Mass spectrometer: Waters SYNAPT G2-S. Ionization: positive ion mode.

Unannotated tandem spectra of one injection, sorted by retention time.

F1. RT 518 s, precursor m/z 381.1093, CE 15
peaks = [(112.978, 30), (125.060, 38), (137.056, 37), (142.972, 32), (152.912, 38), (155.105, 30), (196.909, 67), (200.862, 52), (210.881, 30), (227.117, 38), (234.938, 25), (272.165, 23), (303.157, 100), (324.172, 25)]

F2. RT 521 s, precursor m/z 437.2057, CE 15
peaks = [(125.065, 39), (157.028, 38), (175.037, 82), (184.071, 23), (184.891, 51), (240.193, 35), (243.124, 28), (267.094, 44), (282.139, 29), (304.852, 62), (340.183, 42), (341.391, 24), (347.107, 32), (347.114, 24), (367.272, 25), (370.931, 36), (379.806, 31), (382.139, 24), (385.026, 24), (389.205, 35), (409.070, 26), (423.301, 100)]

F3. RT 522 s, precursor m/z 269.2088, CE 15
peaks = [(111.044, 73), (129.068, 70), (142.071, 73), (142.078, 55), (156.092, 65), (157.077, 100), (187.125, 83), (208.089, 67), (212.053, 45), (243.179, 80), (253.068, 48)]

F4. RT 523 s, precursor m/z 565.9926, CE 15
peaks = [(153.110, 4), (156.071, 4), (168.895, 3), (184.040, 3), (198.049, 3), (218.080, 3), (230.873, 3), (266.055, 4), (268.906, 3), (273.005, 5), (278.765, 3), (305.741, 4), (309.196, 3), (313.144, 3), (402.139, 5), (429.659, 3), (446.926, 3), (451.398, 3), (478.550, 3), (484.853, 3), (514.091, 4), (565.992, 100)]

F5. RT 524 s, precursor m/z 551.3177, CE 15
peaks = [(215.094, 5), (243.121, 5), (308.743, 3), (311.159, 3), (316.278, 3), (322.027, 4), (334.849, 4), (336.193, 4), (339.165, 5), (367.183, 3), (392.069, 4), (413.298, 4), (436.232, 6), (445.280, 4), (491.220, 3), (492.817, 3), (495.385, 3), (519.609, 5), (520.174, 5), (522.307, 4), (522.617, 5), (551.317, 100)]

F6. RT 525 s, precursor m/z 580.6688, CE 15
peaks = [(133.062, 38), (174.941, 34), (180.983, 44), (184.071, 51), (185.890, 38), (245.076, 36), (301.143, 97), (302.141, 99), (302.148, 98), (327.833, 61), (379.972, 41), (423.208, 56), (439.146, 62), (464.367, 38), (468.728, 39), (506.392, 38), (522.816, 41), (524.838, 49), (525.146, 77), (541.292, 38), (578.322, 46), (580.674, 100)]

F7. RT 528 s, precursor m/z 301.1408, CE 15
peaks = [(101.871, 42), (128.857, 48), (135.049, 39), (139.094, 39), (163.075, 59), (168.964, 33), (172.838, 39), (176.025, 43), (180.982, 33), (195.148, 35), (202.211, 33), (208.012, 32), (213.777, 32), (229.163, 48), (238.945, 60), (254.909, 42), (260.292, 36), (279.978, 34), (282.106, 32), (288.270, 38), (290.056, 39), (301.140, 100)]

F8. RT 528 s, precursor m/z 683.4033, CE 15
peaks = [(148.068, 3), (200.863, 3), (221.085, 3), (311.119, 3), (317.863, 2), (340.789, 3), (351.154, 2), (435.095, 5), (449.754, 3), (460.512, 3), (463.253, 5), (479.512, 2), (510.854, 3), (535.805, 3), (562.746, 3), (578.886, 3), (583.665, 3), (592.933, 4), (627.310, 4), (628.259, 4), (653.302, 3), (683.406, 100)]

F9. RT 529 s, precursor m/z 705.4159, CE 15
peaks = [(207.872, 5), (226.951, 9), (245.978, 4), (348.933, 5), (368.918, 4), (412.717, 7), (422.099, 10), (441.229, 12), (447.012, 5), (471.757, 7), (479.163, 4), (493.768, 6), (506.676, 4), (524.726, 7), (535.304, 6), (559.115, 7), (573.574, 13), (581.302, 8), (588.761, 9), (639.892, 4), (661.922, 5), (705.421, 100)]

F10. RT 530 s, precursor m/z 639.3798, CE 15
peaks = [(114.893, 6), (144.928, 5), (244.841, 5), (249.842, 6), (256.964, 6), (262.328, 6), (274.111, 11), (302.806, 5), (334.859, 5), (371.128, 5), (374.751, 7), (388.834, 6), (451.542, 6), (486.476, 5), (518.324, 7), (538.167, 7), (563.186, 6), (583.645, 7), (595.319, 10), (603.031, 6), (613.343, 5), (639.380, 100)]

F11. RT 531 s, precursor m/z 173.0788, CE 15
peaks = [(100.023, 46), (112.037, 61), (115.057, 59), (117.111, 56), (118.041, 74), (124.975, 46), (129.914, 66), (130.066, 92), (131.061, 54), (132.053, 62), (136.921, 69), (148.102, 54), (151.021, 49), (152.943, 72), (153.882, 49), (157.072, 54), (158.072, 49), (158.809, 51), (162.055, 54), (163.796, 100), (170.006, 46), (170.031, 51)]

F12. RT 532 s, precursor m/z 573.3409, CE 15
peaks = [(132.918, 29), (184.889, 32), (185.890, 24), (222.908, 38), (244.884, 26), (244.892, 19), (279.207, 26), (290.855, 21), (312.253, 21), (331.917, 28), (351.162, 22), (353.174, 31), (387.167, 33), (459.108, 27), (466.489, 19), (479.152, 21), (479.346, 30), (510.261, 20), (523.726, 40), (569.115, 24), (573.337, 96), (573.348, 100)]

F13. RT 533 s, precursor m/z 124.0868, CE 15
peaks = [(107.607, 100)]

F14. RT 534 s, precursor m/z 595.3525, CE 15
peaks = [(122.096, 30), (152.831, 22), (283.225, 63), (296.838, 18), (315.178, 20), (332.304, 31), (334.766, 19), (341.906, 21), (352.162, 40), (362.898, 23), (416.798, 26), (427.786, 20), (463.279, 21), (475.243, 47), (486.832, 26), (500.158, 22), (518.724, 20), (537.283, 29), (539.281, 27), (571.918, 21), (575.266, 25), (595.352, 100)]

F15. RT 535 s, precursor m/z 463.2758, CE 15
peaks = [(129.090, 8), (133.999, 6), (161.812, 7), (166.085, 6), (179.967, 7), (190.820, 11), (192.924, 7), (210.765, 6), (232.101, 6), (280.295, 6), (282.025, 6), (283.164, 7), (287.107, 6), (287.706, 9), (343.267, 7), (344.184, 6), (358.212, 6), (359.152, 6), (399.307, 6), (423.040, 6), (433.841, 7), (463.278, 100)]

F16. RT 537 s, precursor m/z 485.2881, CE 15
peaks = [(113.000, 33), (139.157, 33), (180.959, 46), (180.994, 41), (184.886, 41), (224.955, 48), (233.040, 35), (271.023, 30), (276.198, 100), (287.144, 33), (322.826, 50), (325.889, 43), (328.170, 74), (337.209, 33), (362.661, 33), (368.278, 76), (383.958, 46), (388.433, 30), (417.769, 54), (429.387, 30), (438.097, 35), (485.281, 63)]

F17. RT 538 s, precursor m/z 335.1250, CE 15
peaks = [(120.091, 26), (134.868, 26), (136.988, 33), (168.966, 63), (179.066, 25), (186.912, 25), (194.096, 100), (233.082, 70), (248.022, 25), (248.111, 42), (257.863, 30), (279.125, 33), (326.143, 32)]

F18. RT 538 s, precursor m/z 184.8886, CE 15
peaks = [(128.061, 100), (131.060, 38), (142.126, 70), (144.085, 43), (146.085, 70), (156.076, 35)]

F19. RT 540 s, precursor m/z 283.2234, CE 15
peaks = [(109.020, 31), (111.010, 46), (134.096, 100), (134.885, 41), (147.944, 66), (158.162, 29), (161.032, 32), (175.917, 28), (182.090, 29), (190.182, 32), (193.971, 38), (211.980, 35), (230.953, 28), (231.740, 28), (240.294, 35), (242.119, 30), (248.935, 40), (250.776, 45), (260.289, 31), (265.007, 41), (271.979, 34), (283.225, 61)]

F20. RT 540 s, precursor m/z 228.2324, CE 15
peaks = [(131.071, 20), (131.084, 23), (156.081, 24), (174.067, 35), (174.125, 65), (184.169, 50), (228.230, 100), (228.234, 66)]

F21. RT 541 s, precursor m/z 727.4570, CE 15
peaks = [(172.117, 9), (184.886, 9), (215.126, 8), (225.776, 7), (254.981, 7), (258.216, 6), (266.991, 8), (322.041, 6), (336.853, 6), (338.061, 8), (410.690, 7), (426.960, 8), (437.831, 8), (454.794, 6), (480.253, 7), (490.698, 10), (517.821, 6), (524.821, 11), (630.715, 10), (649.472, 11), (719.006, 24), (727.458, 100)]

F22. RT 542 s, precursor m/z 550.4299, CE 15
peaks = [(108.980, 45), (121.012, 46), (128.954, 29), (154.968, 30), (193.074, 51), (199.092, 44), (201.107, 31), (215.090, 40), (240.917, 32), (284.851, 29), (287.142, 77), (298.345, 46), (303.139, 37), (320.145, 29), (331.169, 32), (353.289, 34), (393.775, 40), (400.314, 41), (458.391, 31), (465.233, 47), (465.245, 100), (532.802, 46)]

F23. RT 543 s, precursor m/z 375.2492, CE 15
peaks = [(112.934, 2), (120.155, 2), (128.856, 3), (131.974, 2), (148.929, 2), (177.172, 2), (202.209, 2), (234.906, 2), (239.048, 2), (239.123, 2), (245.047, 2), (255.117, 2), (265.082, 2), (266.853, 4), (286.937, 2), (306.900, 2), (339.254, 2), (348.031, 2), (351.024, 2), (357.249, 2), (359.881, 2), (375.250, 100)]

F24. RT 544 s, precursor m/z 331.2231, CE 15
peaks = [(119.086, 59), (120.091, 38), (134.904, 50), (149.937, 100), (170.942, 29), (174.099, 43), (179.005, 30), (184.891, 30), (197.171, 34), (204.099, 29), (214.149, 66), (229.128, 66), (254.978, 63), (259.790, 36), (261.761, 45), (268.183, 32), (278.232, 41), (292.161, 38), (292.747, 29), (310.128, 48), (320.035, 36), (331.220, 91)]

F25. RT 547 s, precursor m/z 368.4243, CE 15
peaks = [(124.090, 9), (133.017, 5), (146.085, 5), (165.091, 6), (176.109, 7), (180.989, 7), (198.096, 6), (242.005, 4), (245.200, 5), (259.070, 11), (267.001, 7), (268.265, 6), (283.275, 6), (308.288, 6), (324.322, 5), (326.131, 6), (327.229, 43), (328.197, 6), (328.227, 10), (353.249, 15), (368.419, 38), (368.428, 100)]

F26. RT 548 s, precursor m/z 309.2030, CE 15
peaks = [(135.132, 60), (136.909, 52), (137.044, 30), (157.999, 27), (164.079, 28), (169.163, 32), (182.134, 31), (196.218, 37), (200.933, 32), (214.098, 38), (224.084, 32), (227.877, 33), (230.768, 25), (238.275, 26), (252.127, 28), (265.183, 41), (273.295, 32), (279.795, 26), (280.770, 26), (280.787, 37), (295.192, 25), (309.205, 100)]

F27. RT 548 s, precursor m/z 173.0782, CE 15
peaks = [(132.078, 64), (135.107, 100), (144.084, 68), (158.096, 64), (162.868, 64), (173.077, 68)]

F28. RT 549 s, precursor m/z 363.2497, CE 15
peaks = [(110.095, 34), (141.135, 29), (181.076, 42), (184.888, 31), (206.078, 24), (221.105, 22), (224.029, 31), (249.839, 23), (275.199, 54), (282.172, 29), (289.171, 23), (308.158, 51), (319.186, 26), (325.316, 80), (363.250, 100)]

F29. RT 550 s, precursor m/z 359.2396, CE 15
peaks = [(124.079, 3), (132.101, 3), (178.077, 5), (180.985, 5), (184.890, 2), (213.960, 3), (262.865, 2), (278.841, 3), (291.192, 2), (296.112, 3), (308.278, 2), (313.193, 9), (314.050, 2), (314.127, 2), (327.012, 6), (331.174, 3), (345.157, 5), (359.240, 100)]

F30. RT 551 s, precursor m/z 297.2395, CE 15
peaks = [(120.064, 14), (121.841, 12), (135.994, 15), (150.102, 12), (151.823, 17), (153.994, 22), (169.102, 42), (185.078, 18), (203.170, 13), (207.823, 12), (210.896, 13), (226.863, 15), (234.152, 13), (240.240, 14), (245.245, 13), (253.169, 19), (276.743, 13), (279.302, 20), (281.937, 14), (288.777, 14), (294.163, 15), (297.240, 100)]

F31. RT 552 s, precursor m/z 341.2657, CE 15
peaks = [(119.084, 2), (125.102, 2), (130.914, 1), (155.082, 2), (185.132, 2), (193.792, 2), (216.195, 4), (254.082, 3), (269.154, 2), (270.137, 3), (277.122, 8), (284.894, 2), (285.696, 2), (286.841, 3), (313.054, 1), (316.310, 8), (323.786, 1), (326.142, 1), (326.839, 3), (327.141, 3), (328.781, 2), (341.266, 100)]

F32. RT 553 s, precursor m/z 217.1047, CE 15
peaks = [(119.061, 45), (122.087, 47), (127.053, 50), (137.108, 47), (143.070, 39), (156.084, 42), (158.096, 52), (159.068, 100), (162.100, 61), (177.050, 76), (202.078, 53), (203.121, 92)]

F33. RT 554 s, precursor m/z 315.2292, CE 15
peaks = [(147.116, 100), (149.136, 69), (173.107, 91), (186.953, 57), (199.137, 97), (244.130, 86), (290.225, 46), (295.700, 40)]

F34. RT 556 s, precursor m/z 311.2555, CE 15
peaks = [(102.972, 46), (104.131, 47), (125.955, 49), (126.861, 46), (134.085, 52), (135.025, 63), (142.087, 63), (152.037, 54), (162.100, 51), (173.109, 70), (195.121, 79), (212.012, 68), (221.052, 86), (222.114, 46), (234.954, 79), (255.110, 73), (256.278, 48), (268.266, 92), (286.105, 52), (288.240, 62), (289.225, 81), (291.234, 100)]

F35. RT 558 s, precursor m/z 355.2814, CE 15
peaks = [(112.894, 3), (135.007, 6), (180.986, 5), (198.991, 4), (252.175, 4), (256.757, 4), (258.115, 6), (273.228, 4), (312.271, 3), (312.693, 3), (315.088, 4), (315.225, 3), (317.141, 3), (317.245, 4), (318.886, 14), (320.209, 4), (328.173, 4), (339.107, 3), (347.921, 4), (348.811, 4), (355.282, 100)]

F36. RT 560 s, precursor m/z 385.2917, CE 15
peaks = [(138.105, 1), (176.986, 1), (184.888, 1), (184.980, 1), (186.777, 1), (203.198, 1), (208.915, 1), (222.021, 1), (222.770, 1), (226.933, 1), (271.252, 1), (281.757, 1), (291.861, 1), (297.168, 1), (302.175, 1), (322.691, 1), (344.124, 1), (354.105, 1), (360.242, 1), (360.404, 1), (360.716, 1), (385.292, 100)]

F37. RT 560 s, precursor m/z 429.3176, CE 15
peaks = [(158.965, 11), (216.971, 2), (225.887, 3), (249.103, 2), (257.150, 2), (279.296, 2), (283.116, 2), (293.140, 2), (303.883, 3), (310.275, 2), (316.900, 2), (325.929, 2), (328.973, 2), (330.736, 2), (344.814, 2), (348.096, 3), (359.819, 2), (363.827, 2), (371.219, 2), (377.839, 3), (402.000, 2), (429.318, 100)]

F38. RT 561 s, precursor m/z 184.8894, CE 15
peaks = [(107.059, 62), (117.056, 47), (130.065, 33), (143.075, 38), (150.091, 48), (161.108, 57), (169.083, 67), (174.067, 45), (181.075, 100)]

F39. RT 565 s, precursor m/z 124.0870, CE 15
peaks = [(123.089, 38), (124.085, 92), (124.089, 100), (124.096, 28)]

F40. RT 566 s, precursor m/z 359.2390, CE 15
peaks = [(111.082, 2), (158.028, 2), (176.988, 3), (180.898, 3), (182.084, 3), (184.889, 2), (200.862, 3), (209.131, 2), (236.976, 2), (240.124, 3), (248.022, 5), (277.114, 2), (289.139, 3), (306.171, 2), (325.987, 3), (343.205, 3), (359.242, 100)]

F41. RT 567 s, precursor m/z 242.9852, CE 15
peaks = [(104.031, 19), (122.077, 15), (124.089, 100), (146.086, 26), (148.089, 13), (148.111, 36), (161.103, 31), (165.112, 13), (176.106, 26), (182.961, 22), (216.122, 14)]

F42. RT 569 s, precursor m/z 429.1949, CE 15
peaks = [(171.041, 91), (200.887, 56), (215.145, 91), (244.936, 35), (249.083, 58), (253.140, 40), (260.161, 56), (276.130, 47), (282.205, 49), (293.001, 65), (304.069, 44), (311.255, 60), (311.294, 95), (312.301, 70), (318.139, 100), (335.410, 65), (341.071, 79), (346.967, 65), (354.269, 72), (398.145, 100), (407.317, 49), (415.197, 44)]

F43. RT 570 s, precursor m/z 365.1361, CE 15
peaks = [(109.100, 48), (120.000, 31), (125.966, 37), (165.071, 32), (184.890, 100), (229.082, 24), (233.075, 85), (235.126, 45), (240.927, 45), (283.264, 29), (300.941, 26), (301.171, 29), (327.085, 27), (327.227, 42), (327.967, 40), (331.014, 56), (340.650, 29)]

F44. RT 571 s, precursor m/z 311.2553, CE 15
peaks = [(107.112, 3), (131.112, 4), (136.113, 4), (136.904, 6), (147.186, 4), (153.027, 5), (164.012, 4), (177.993, 4), (184.091, 5), (184.888, 4), (194.169, 5), (197.249, 5), (213.137, 4), (217.898, 9), (230.173, 7), (244.106, 5), (265.750, 4), (267.997, 6), (273.767, 6), (278.086, 5), (294.245, 4), (311.255, 100)]

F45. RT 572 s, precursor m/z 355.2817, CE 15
peaks = [(122.058, 1), (174.137, 1), (176.079, 2), (178.022, 1), (179.025, 1), (180.985, 3), (184.077, 1), (193.068, 1), (201.890, 1), (213.026, 1), (218.999, 1), (224.818, 1), (226.950, 1), (241.947, 1), (247.898, 1), (258.216, 2), (266.104, 2), (276.149, 2), (295.131, 1), (297.207, 2), (330.271, 2), (355.282, 100)]

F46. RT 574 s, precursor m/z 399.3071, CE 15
peaks = [(109.064, 17), (128.954, 16), (161.035, 24), (168.893, 20), (177.126, 16), (216.836, 18), (233.075, 23), (234.932, 15), (246.887, 18), (252.078, 48), (269.082, 41), (279.054, 51), (283.264, 16), (310.961, 28), (329.192, 32), (343.160, 44), (382.221, 17), (399.307, 100)]

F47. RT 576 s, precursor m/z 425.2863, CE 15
peaks = [(112.959, 11), (182.793, 4), (184.799, 6), (196.088, 5), (226.222, 4), (226.828, 4), (247.860, 10), (275.741, 7), (276.106, 5), (295.217, 5), (295.703, 6), (307.204, 5), (327.311, 9), (328.302, 5), (331.239, 4), (350.763, 4), (365.663, 5), (369.959, 7), (371.004, 5), (385.311, 4), (405.375, 6), (425.287, 100)]

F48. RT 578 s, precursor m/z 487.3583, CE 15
peaks = [(176.954, 7), (180.984, 7), (182.964, 8), (214.839, 7), (242.986, 8), (256.889, 8), (266.047, 10), (278.900, 9), (284.952, 8), (355.130, 8), (371.226, 8), (391.707, 8), (407.476, 14), (451.340, 6), (468.323, 6), (487.359, 100)]

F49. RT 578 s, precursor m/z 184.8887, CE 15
peaks = [(125.075, 100), (144.080, 46), (153.069, 54), (171.104, 48)]

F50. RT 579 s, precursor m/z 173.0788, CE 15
peaks = [(104.048, 45), (105.145, 45), (112.029, 100), (112.110, 66), (114.917, 66), (116.062, 45), (121.077, 48), (121.089, 52), (121.148, 34), (125.949, 56), (131.995, 47), (132.004, 36), (137.911, 66), (138.979, 36), (139.103, 61), (143.069, 39), (145.900, 52), (147.064, 54), (147.080, 52), (154.919, 86), (158.093, 100), (168.074, 60)]

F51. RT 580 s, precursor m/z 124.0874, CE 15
peaks = [(103.967, 31), (124.088, 100)]

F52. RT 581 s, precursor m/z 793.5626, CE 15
peaks = [(118.973, 2), (185.974, 2), (216.923, 4), (235.061, 2), (383.059, 2), (390.789, 2), (453.548, 2), (484.786, 2), (499.275, 2), (537.481, 2), (560.461, 3), (604.360, 2), (612.683, 2), (666.756, 4), (681.171, 2), (691.376, 3), (696.015, 2), (721.626, 2), (732.109, 2), (745.275, 2), (789.408, 2), (793.558, 100)]

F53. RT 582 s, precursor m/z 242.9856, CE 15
peaks = [(115.053, 100), (124.084, 28), (124.091, 65), (130.066, 36), (147.095, 23), (148.089, 26), (187.126, 42), (189.111, 42), (198.125, 28)]

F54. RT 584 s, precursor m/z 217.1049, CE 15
peaks = [(100.874, 100), (116.874, 51), (118.065, 30), (136.916, 30), (141.068, 30), (143.074, 92), (170.812, 36), (173.929, 30), (175.085, 30), (176.128, 41), (177.854, 62), (177.876, 38), (178.988, 33), (185.923, 36), (190.102, 48), (191.940, 36), (193.844, 56), (193.990, 35), (195.002, 63), (196.001, 62), (198.053, 38), (200.961, 56)]

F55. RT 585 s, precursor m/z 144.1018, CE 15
peaks = [(102.954, 17), (103.957, 24), (104.958, 18), (115.055, 30), (117.044, 32), (127.052, 16), (144.100, 100)]

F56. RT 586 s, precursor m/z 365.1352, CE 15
peaks = [(109.076, 35), (166.216, 49), (184.888, 75), (185.226, 52), (219.961, 48), (222.908, 100), (228.025, 50), (231.098, 65), (237.894, 38), (245.147, 40), (257.244, 58), (266.885, 48), (273.101, 77), (324.184, 45), (325.267, 95), (360.711, 92), (365.137, 60)]

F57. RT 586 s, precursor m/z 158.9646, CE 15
peaks = [(115.050, 96), (116.059, 65), (146.085, 100), (146.098, 87), (157.091, 91)]

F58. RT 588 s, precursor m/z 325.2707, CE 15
peaks = [(102.858, 31), (104.856, 27), (111.019, 30), (137.093, 35), (139.903, 29), (146.168, 29), (182.027, 27), (184.169, 25), (200.956, 36), (230.184, 25), (231.104, 24), (245.851, 24), (269.166, 26), (287.230, 45), (288.901, 33), (292.875, 29), (295.261, 34), (295.277, 33), (312.663, 29), (318.284, 27), (318.326, 45), (325.275, 100)]

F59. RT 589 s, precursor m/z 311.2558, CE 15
peaks = [(112.958, 44), (121.029, 84), (129.999, 37), (168.196, 35), (180.986, 53), (184.885, 40), (197.116, 70), (207.081, 33), (230.103, 35), (242.165, 49), (247.079, 33), (266.158, 51), (278.268, 100), (296.327, 47)]

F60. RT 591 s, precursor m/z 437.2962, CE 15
peaks = [(136.076, 10), (179.835, 14), (203.125, 9), (213.264, 9), (225.058, 9), (233.860, 11), (276.322, 19), (278.189, 12), (285.746, 12), (288.012, 14), (292.085, 21), (308.299, 15), (313.049, 14), (315.057, 13), (336.172, 10), (337.199, 16), (348.414, 9), (415.915, 11), (418.388, 10), (420.026, 15), (426.379, 12), (437.298, 100)]

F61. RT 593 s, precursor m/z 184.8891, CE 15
peaks = [(115.053, 100), (125.117, 64), (128.062, 86), (141.072, 50), (144.075, 57), (144.145, 50), (148.092, 96), (173.094, 54)]

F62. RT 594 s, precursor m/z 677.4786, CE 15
peaks = [(135.005, 93), (201.864, 36), (216.922, 40), (270.978, 67), (297.181, 91), (311.075, 42), (325.885, 49), (343.135, 60), (346.785, 100), (365.907, 87), (405.828, 44), (408.795, 36), (423.407, 36), (429.200, 71), (483.921, 42), (532.830, 36), (534.809, 36), (549.067, 87), (549.243, 38), (590.970, 42), (607.572, 42), (647.755, 47)]

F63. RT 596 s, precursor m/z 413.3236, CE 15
peaks = [(126.045, 4), (129.973, 6), (145.844, 3), (170.824, 4), (213.764, 2), (253.101, 2), (272.740, 3), (295.111, 3), (312.115, 2), (319.041, 4), (324.026, 2), (333.171, 3), (338.319, 2), (345.006, 2), (353.918, 2), (357.359, 2), (370.037, 2), (373.191, 2), (378.405, 3), (385.237, 4), (408.757, 2), (413.323, 100)]
